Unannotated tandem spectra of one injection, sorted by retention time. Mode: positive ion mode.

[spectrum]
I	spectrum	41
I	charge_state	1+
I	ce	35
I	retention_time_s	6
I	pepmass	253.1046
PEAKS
(253.104 856)
(238.080 313)
(230.004 149)
(211.993 184)
(206.988 527)
(205.987 259)
(199.075 65)
(193.810 76)
(188.977 724)
(187.977 244)
(169.982 76)
(164.977 332)
(163.977 177)
(146.966 999)
(145.966 601)
(139.092 65)
(129.963 77)
(128.956 652)
(127.956 468)
(104.956 93)
(103.851 53)
(86.945 328)
(85.945 220)
(57.070 106)
(44.021 61)

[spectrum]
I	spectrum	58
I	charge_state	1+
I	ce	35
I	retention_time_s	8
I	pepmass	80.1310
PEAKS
(67.895 81)
(62.088 999)
(60.074 211)
(45.997 87)
(44.046 330)
(42.042 103)

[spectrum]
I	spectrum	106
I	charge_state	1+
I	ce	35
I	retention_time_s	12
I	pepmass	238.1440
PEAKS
(238.144 96)
(220.132 194)
(191.981 71)
(177.090 85)
(149.096 999)
(132.958 89)
(123.831 79)
(121.064 604)
(112.076 92)
(109.065 130)
(102.091 742)
(91.054 87)
(87.044 77)
(77.086 81)
(72.044 179)
(70.957 87)
(70.065 83)
(62.060 97)
(44.049 139)

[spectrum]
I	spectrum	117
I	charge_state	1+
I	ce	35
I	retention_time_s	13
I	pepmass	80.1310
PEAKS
(62.088 999)
(60.074 223)
(51.935 88)
(45.956 92)
(44.046 437)

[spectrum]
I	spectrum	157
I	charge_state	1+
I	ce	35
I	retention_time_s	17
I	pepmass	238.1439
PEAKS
(238.143 135)
(220.133 150)
(200.979 76)
(180.816 60)
(176.098 62)
(175.099 75)
(175.063 55)
(149.096 999)
(121.064 436)
(109.064 162)
(102.091 420)
(95.085 57)
(91.054 90)
(89.041 63)
(72.044 135)
(70.065 106)
(62.060 140)
(50.002 58)
(45.033 85)
(44.049 172)
(43.018 70)

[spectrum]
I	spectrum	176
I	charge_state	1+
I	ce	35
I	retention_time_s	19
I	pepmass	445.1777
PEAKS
(445.177 162)
(291.078 136)
(273.067 88)
(245.072 839)
(219.057 999)
(201.046 456)
(135.044 21)
(83.085 35)
(59.060 21)

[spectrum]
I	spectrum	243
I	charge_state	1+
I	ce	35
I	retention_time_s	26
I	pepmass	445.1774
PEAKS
(445.177 134)
(291.078 155)
(273.067 66)
(245.072 764)
(219.057 999)
(201.046 498)
(83.085 48)
(59.060 35)

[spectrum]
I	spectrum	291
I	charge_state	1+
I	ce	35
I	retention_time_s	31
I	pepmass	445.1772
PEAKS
(445.177 162)
(291.078 130)
(273.067 63)
(245.072 812)
(219.056 999)
(201.046 436)
(83.085 48)
(59.060 35)

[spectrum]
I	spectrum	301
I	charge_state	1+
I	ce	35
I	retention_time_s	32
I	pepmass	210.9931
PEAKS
(95.085 999)
(93.070 512)
(86.946 300)
(81.070 811)
(77.904 321)
(69.070 495)
(67.942 308)
(67.054 818)
(57.070 599)
(55.054 781)
(53.024 284)
(43.018 873)

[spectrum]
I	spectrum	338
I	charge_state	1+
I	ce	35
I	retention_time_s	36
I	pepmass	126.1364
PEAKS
(111.087 743)
(110.079 727)
(70.048 555)
(69.045 469)
(69.033 431)
(62.088 999)
(61.092 542)
(58.073 294)
(57.070 475)
(42.034 452)
(41.038 412)

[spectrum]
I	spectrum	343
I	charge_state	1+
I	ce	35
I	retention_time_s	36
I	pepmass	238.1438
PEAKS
(220.133 102)
(175.099 122)
(155.974 48)
(149.096 999)
(147.081 53)
(121.064 410)
(109.064 162)
(102.091 559)
(91.054 71)
(87.044 77)
(72.044 162)
(68.031 47)
(62.060 109)
(61.044 58)
(55.914 44)
(54.934 48)
(45.033 92)
(44.049 80)

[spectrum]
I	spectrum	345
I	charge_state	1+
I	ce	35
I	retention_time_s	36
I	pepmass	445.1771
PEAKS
(445.178 167)
(291.078 131)
(273.068 69)
(245.073 810)
(219.057 999)
(201.046 422)
(135.044 21)
(83.085 34)

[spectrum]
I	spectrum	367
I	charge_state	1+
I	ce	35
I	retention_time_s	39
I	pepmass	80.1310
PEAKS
(62.088 999)
(60.074 334)
(44.046 346)

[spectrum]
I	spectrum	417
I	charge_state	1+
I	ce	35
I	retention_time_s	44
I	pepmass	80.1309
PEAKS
(66.057 100)
(62.088 999)
(60.074 217)
(44.046 343)
(42.042 89)
(41.027 75)

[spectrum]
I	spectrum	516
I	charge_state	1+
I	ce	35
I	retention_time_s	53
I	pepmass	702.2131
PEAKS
(445.120 220)
(429.088 413)
(382.044 23)
(373.080 25)
(371.101 779)
(359.028 482)
(355.069 999)
(344.976 24)
(342.997 39)
(341.017 91)
(324.986 54)
(322.077 23)
(299.062 697)
(297.082 165)
(285.009 648)
(283.030 70)
(281.051 147)
(268.978 111)
(266.999 51)
(239.095 34)
(227.022 60)
(225.043 383)
(223.064 449)
(167.055 122)
(149.045 194)
(114.073 84)
(91.057 201)
(73.047 765)

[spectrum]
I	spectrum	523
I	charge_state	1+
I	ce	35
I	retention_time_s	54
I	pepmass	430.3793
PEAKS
(430.379 223)
(205.122 91)
(177.091 29)
(166.094 69)
(165.090 999)
(164.083 372)
(163.111 25)
(149.096 22)
(149.044 20)
(137.096 38)
(136.088 69)
(91.057 25)
(73.047 49)
(57.070 21)

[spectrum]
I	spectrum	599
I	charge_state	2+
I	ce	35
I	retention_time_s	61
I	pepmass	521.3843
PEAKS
(750.520 54)
(512.870 80)
(503.408 583)
(485.397 222)
(467.387 215)
(405.372 73)
(391.356 101)
(345.278 54)
(279.231 59)
(217.179 74)
(205.143 151)
(203.163 165)
(191.127 185)
(189.148 64)
(178.291 90)
(177.112 74)
(173.153 140)
(161.117 93)
(159.137 564)
(147.101 293)
(145.122 236)
(133.085 380)
(131.106 138)
(117.091 84)
(115.111 163)
(109.101 64)
(103.075 486)
(101.096 167)
(101.059 252)
(97.101 68)
(95.085 109)
(89.059 999)
(87.080 151)
(87.044 153)
(83.085 130)
(81.069 107)

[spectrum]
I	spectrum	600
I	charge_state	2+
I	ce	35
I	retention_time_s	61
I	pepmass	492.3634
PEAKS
(750.523 43)
(692.481 32)
(648.456 32)
(484.353 33)
(483.851 42)
(263.702 36)
(263.186 29)
(249.170 49)
(235.154 30)
(219.159 32)
(217.180 52)
(205.143 91)
(203.164 160)
(191.128 160)
(189.148 70)
(178.287 55)
(177.112 81)
(173.154 81)
(161.117 77)
(160.141 32)
(159.138 412)
(147.101 265)
(145.122 223)
(133.086 360)
(131.106 124)
(129.091 43)
(117.091 62)
(115.111 115)
(103.075 421)
(101.096 171)
(101.059 173)
(89.059 999)
(87.080 120)
(87.044 124)
(85.064 31)
(83.085 64)

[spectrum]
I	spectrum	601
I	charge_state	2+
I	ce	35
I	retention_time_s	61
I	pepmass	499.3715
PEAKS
(808.559 56)
(764.539 54)
(499.377 404)
(481.442 72)
(481.404 58)
(481.367 110)
(249.169 56)
(217.180 65)
(205.143 74)
(203.164 58)
(191.127 150)
(189.149 64)
(178.293 52)
(178.285 79)
(177.112 113)
(173.153 177)
(161.117 55)
(159.137 358)
(149.616 95)
(149.604 60)
(149.580 59)
(147.101 178)
(145.122 219)
(133.085 289)
(131.106 95)
(117.091 120)
(115.111 114)
(103.075 321)
(101.096 120)
(101.059 251)
(95.085 62)
(90.063 61)
(89.059 999)
(87.080 104)
(87.044 169)
(83.085 80)

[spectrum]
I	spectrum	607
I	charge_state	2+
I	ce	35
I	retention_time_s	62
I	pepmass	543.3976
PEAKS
(794.546 34)
(543.400 222)
(534.884 51)
(525.466 131)
(292.721 45)
(285.714 57)
(263.700 35)
(249.169 41)
(217.179 87)
(205.143 85)
(203.164 167)
(191.127 200)
(189.148 55)
(177.112 79)
(175.132 34)
(173.153 105)
(161.117 64)
(159.137 431)
(149.626 36)
(149.615 39)
(147.101 279)
(145.122 208)
(135.116 42)
(133.085 341)
(131.106 125)
(129.091 41)
(117.091 73)
(115.111 106)
(103.075 388)
(101.096 153)
(101.059 217)
(95.085 55)
(89.059 999)
(87.080 87)
(87.044 171)
(83.085 52)

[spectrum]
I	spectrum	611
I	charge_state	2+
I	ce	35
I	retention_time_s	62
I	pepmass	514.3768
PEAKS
(838.575 34)
(736.505 36)
(497.368 32)
(497.332 43)
(461.396 33)
(443.387 34)
(293.197 34)
(278.706 33)
(249.169 37)
(219.159 39)
(217.180 55)
(205.143 80)
(203.163 99)
(191.127 153)
(189.148 49)
(178.288 216)
(177.112 82)
(173.153 60)
(161.117 77)
(159.137 370)
(147.101 238)
(145.122 198)
(133.085 423)
(131.106 101)
(129.091 57)
(117.091 59)
(115.111 83)
(115.075 67)
(103.075 407)
(101.096 146)
(101.059 264)
(89.059 999)
(87.080 104)
(87.044 180)
(85.065 52)
(83.085 49)

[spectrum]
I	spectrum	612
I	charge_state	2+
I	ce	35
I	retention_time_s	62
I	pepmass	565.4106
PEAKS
(736.503 42)
(556.894 42)
(547.435 148)
(530.427 43)
(529.424 63)
(263.701 66)
(249.169 49)
(217.179 83)
(205.143 121)
(203.163 118)
(191.127 152)
(189.148 59)
(178.294 67)
(178.284 126)
(177.111 89)
(175.133 47)
(173.153 106)
(161.117 65)
(159.138 349)
(147.101 234)
(145.122 218)
(133.085 442)
(131.106 105)
(131.070 46)
(129.091 43)
(117.090 69)
(115.111 85)
(103.075 359)
(101.096 119)
(101.059 194)
(97.101 42)
(95.085 43)
(89.059 999)
(87.080 80)
(87.044 166)
(83.085 80)

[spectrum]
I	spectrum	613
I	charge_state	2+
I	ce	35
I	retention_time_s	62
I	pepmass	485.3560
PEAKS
(485.360 57)
(469.337 39)
(467.388 224)
(450.366 40)
(432.356 87)
(414.344 54)
(404.360 54)
(371.294 45)
(249.169 53)
(219.159 44)
(205.144 107)
(203.164 148)
(191.128 175)
(189.149 46)
(177.112 75)
(173.154 73)
(161.117 57)
(159.138 366)
(149.621 45)
(149.610 54)
(147.102 222)
(145.122 237)
(133.086 491)
(131.107 122)
(129.091 53)
(117.091 92)
(115.112 79)
(103.075 397)
(101.096 110)
(101.060 224)
(95.085 56)
(89.060 999)
(87.080 78)
(87.044 173)
(83.085 50)
(81.070 37)

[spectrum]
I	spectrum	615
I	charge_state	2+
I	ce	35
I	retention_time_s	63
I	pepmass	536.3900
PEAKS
(1011.819 43)
(838.564 55)
(780.529 75)
(736.508 46)
(682.454 46)
(536.395 75)
(527.874 43)
(518.390 47)
(501.392 82)
(267.180 46)
(205.143 101)
(203.164 132)
(191.127 188)
(189.148 76)
(178.291 333)
(178.282 81)
(177.112 161)
(175.133 45)
(173.153 71)
(161.117 76)
(159.137 343)
(147.101 254)
(145.122 225)
(133.085 518)
(131.106 102)
(131.070 46)
(121.101 42)
(117.091 55)
(115.111 69)
(103.075 398)
(101.096 130)
(101.059 184)
(95.086 45)
(89.059 999)
(87.080 83)
(87.044 221)

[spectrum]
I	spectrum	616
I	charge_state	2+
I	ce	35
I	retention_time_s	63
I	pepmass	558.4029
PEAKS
(293.195 45)
(235.153 47)
(231.970 41)
(217.179 54)
(205.143 63)
(203.164 107)
(191.127 145)
(189.148 73)
(178.291 284)
(177.112 146)
(173.153 69)
(161.117 61)
(159.137 244)
(147.101 187)
(145.122 202)
(133.085 443)
(131.106 108)
(117.090 80)
(115.111 61)
(115.075 57)
(103.075 371)
(101.096 84)
(101.059 204)
(89.059 999)
(87.080 42)
(87.044 194)
(83.085 52)

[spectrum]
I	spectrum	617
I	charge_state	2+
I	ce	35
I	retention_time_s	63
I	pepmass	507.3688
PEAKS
(1004.983 89)
(766.922 83)
(715.340 79)
(638.344 87)
(569.589 74)
(297.925 87)
(249.169 86)
(238.905 71)
(203.163 107)
(191.128 134)
(178.292 562)
(178.283 198)
(175.242 76)
(164.811 99)
(159.138 252)
(158.192 79)
(147.101 228)
(145.684 82)
(145.122 119)
(140.940 84)
(133.085 518)
(113.551 73)
(103.075 192)
(101.096 92)
(101.059 182)
(96.296 76)
(89.059 999)
(87.080 108)
(87.044 256)
(84.031 87)

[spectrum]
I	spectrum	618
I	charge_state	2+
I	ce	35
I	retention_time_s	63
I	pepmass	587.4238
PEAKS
(1077.328 152)
(1006.746 140)
(550.698 123)
(519.374 146)
(241.000 133)
(201.763 116)
(192.262 146)
(191.552 129)
(178.292 999)
(177.186 110)
(174.878 129)
(150.421 116)
(145.122 114)
(133.086 254)
(112.354 83)
(112.045 84)
(109.774 79)
(103.884 82)
(103.703 98)
(103.432 75)
(92.735 70)
(89.408 64)
(89.062 74)
(89.059 462)

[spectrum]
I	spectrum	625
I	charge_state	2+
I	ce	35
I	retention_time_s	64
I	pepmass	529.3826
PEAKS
(945.160 392)
(933.291 402)
(770.924 410)
(693.592 358)
(651.908 431)
(631.255 359)
(566.296 382)
(492.154 353)
(473.382 378)
(454.371 366)
(385.724 377)
(319.772 350)
(268.133 352)
(243.912 369)
(223.659 370)
(211.916 346)
(178.287 491)
(177.643 377)
(167.661 360)
(153.824 378)
(149.643 387)
(149.633 525)
(149.620 639)
(149.608 747)
(149.596 400)
(133.086 376)
(103.075 534)
(93.728 374)
(90.949 365)
(89.059 999)
(87.616 342)
(84.704 318)

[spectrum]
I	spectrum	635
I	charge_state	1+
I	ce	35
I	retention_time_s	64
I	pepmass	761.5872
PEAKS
(761.588 38)
(186.078 25)
(185.077 160)
(184.073 999)
(125.000 79)
(86.096 131)

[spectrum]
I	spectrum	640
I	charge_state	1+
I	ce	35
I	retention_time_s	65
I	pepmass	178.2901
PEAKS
(169.024 410)
(148.983 391)
(128.916 376)
(91.054 999)

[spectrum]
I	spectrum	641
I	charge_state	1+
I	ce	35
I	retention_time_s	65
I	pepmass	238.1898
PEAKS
(214.133 469)
(140.075 434)
(87.099 947)
(86.096 999)
(53.942 344)

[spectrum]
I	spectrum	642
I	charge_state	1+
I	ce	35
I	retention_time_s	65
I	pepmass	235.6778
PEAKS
(86.096 999)
(58.065 40)

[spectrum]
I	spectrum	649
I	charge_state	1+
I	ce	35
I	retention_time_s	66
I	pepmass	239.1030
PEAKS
(228.742 707)
(173.960 557)
(145.090 583)
(132.038 658)
(129.854 662)
(87.099 671)
(46.003 648)
(45.033 999)

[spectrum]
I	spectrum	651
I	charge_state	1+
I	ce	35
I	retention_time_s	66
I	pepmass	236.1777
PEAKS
(87.099 535)
(86.096 999)
(58.065 58)

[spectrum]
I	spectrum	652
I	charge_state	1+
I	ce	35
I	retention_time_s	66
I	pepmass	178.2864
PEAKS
(91.054 999)
(88.022 554)
(67.090 511)
(58.065 493)
(45.033 511)

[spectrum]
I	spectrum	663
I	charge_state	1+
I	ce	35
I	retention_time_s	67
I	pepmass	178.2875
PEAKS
(161.911 345)
(119.049 479)
(105.069 399)
(91.054 999)
(90.089 336)
(67.054 375)
(58.065 369)

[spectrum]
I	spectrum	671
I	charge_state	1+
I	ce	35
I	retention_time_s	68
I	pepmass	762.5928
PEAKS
(762.592 49)
(186.078 112)
(185.077 281)
(184.073 999)
(125.000 90)
(87.100 34)
(86.096 134)

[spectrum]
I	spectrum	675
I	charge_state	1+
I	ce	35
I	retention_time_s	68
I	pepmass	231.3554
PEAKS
(214.801 206)
(178.289 999)
(105.070 209)
(103.656 176)
(103.536 171)
(88.447 213)
(61.138 193)
(52.316 205)
(45.879 225)

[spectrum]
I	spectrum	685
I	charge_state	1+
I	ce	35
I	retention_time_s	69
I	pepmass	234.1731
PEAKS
(137.119 76)
(86.096 999)
(83.069 75)
(76.916 78)

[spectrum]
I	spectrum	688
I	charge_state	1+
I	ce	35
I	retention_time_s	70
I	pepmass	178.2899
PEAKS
(119.049 336)
(91.054 999)
(83.871 290)
(53.039 319)
(45.033 379)

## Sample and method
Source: Homo sapiens
Instrument: Thermo Orbitrap Fusion Lumos Tribrid
Material: bone marrow serum
Method: HILIC positive
Clinical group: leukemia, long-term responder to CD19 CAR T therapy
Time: day 28 after CAR T infusion
Treatment: CD19 CAR T cell therapy
This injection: outcome: Long-term responders
Study: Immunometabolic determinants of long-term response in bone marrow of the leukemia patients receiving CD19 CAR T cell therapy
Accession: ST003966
